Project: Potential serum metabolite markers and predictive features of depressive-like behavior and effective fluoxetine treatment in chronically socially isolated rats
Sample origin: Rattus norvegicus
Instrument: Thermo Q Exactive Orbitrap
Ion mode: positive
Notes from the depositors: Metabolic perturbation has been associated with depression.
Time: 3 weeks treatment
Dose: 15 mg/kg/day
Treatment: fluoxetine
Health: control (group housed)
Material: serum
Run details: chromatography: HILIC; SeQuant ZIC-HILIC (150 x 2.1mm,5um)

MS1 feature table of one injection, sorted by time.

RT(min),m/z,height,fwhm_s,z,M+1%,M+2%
6.34,201.991,8.7e4,56,-,-,-
6.34,168.080,5.6e4,40,-,-,-
6.34,144.138,5.4e4,43,-,-,-
6.34,467.300,3.8e4,17,-,-,-
6.34,60.081,3.5e4,66,-,-,-
6.34,230.211,3.5e4,40,-,-,-
6.34,366.263,3.4e4,17,-,-,-
6.34,89.506,3.3e4,43,-,-,-
6.34,124.100,3.3e4,136,-,-,-
6.34,741.523,2.5e4,13,-,-,-
6.34,121.101,2.4e4,33,-,-,-
6.34,402.357,2.3e4,16,-,-,-
6.34,105.044,2.0e4,36,-,-,-
6.40,316.247,7.1e5,13,-,-,-
6.40,250.143,3.1e5,13,-,-,-
6.40,348.121,1.5e5,13,-,-,-
6.40,192.102,1.5e5,13,-,-,-
6.40,193.059,6.4e4,16,-,-,-
6.40,256.100,5.5e4,36,-,-,-
6.40,690.505,4.8e4,20,-,-,-
6.40,742.535,4.4e4,27,-,-,-
6.40,108.081,3.7e4,50,-,-,-
6.40,183.038,2.4e4,20,-,-,-
6.45,226.099,1.5e6,16,1,13,30
6.45,314.232,8.2e5,13,1,18,-
6.45,211.069,5.3e5,16,1,12,-
6.45,210.087,2.7e5,26,-,-,-
6.45,191.062,2.1e5,16,-,-,-
6.45,141.010,2.1e5,16,-,-,-
6.45,160.097,1.7e5,16,-,-,-
6.45,125.107,1.6e5,23,-,-,-
6.45,128.062,1.3e5,46,-,-,-
6.45,230.175,4.6e4,26,-,-,-
6.45,255.091,4.1e4,13,-,-,-
6.45,210.148,3.7e4,20,-,-,-
6.45,63.523,3.5e4,36,-,-,-
6.51,480.277,1.5e6,13,1,24,-
6.51,516.298,8.9e5,13,1,32,-
6.51,158.154,4.7e5,16,-,-,-
6.51,538.280,1.7e5,13,-,-,-
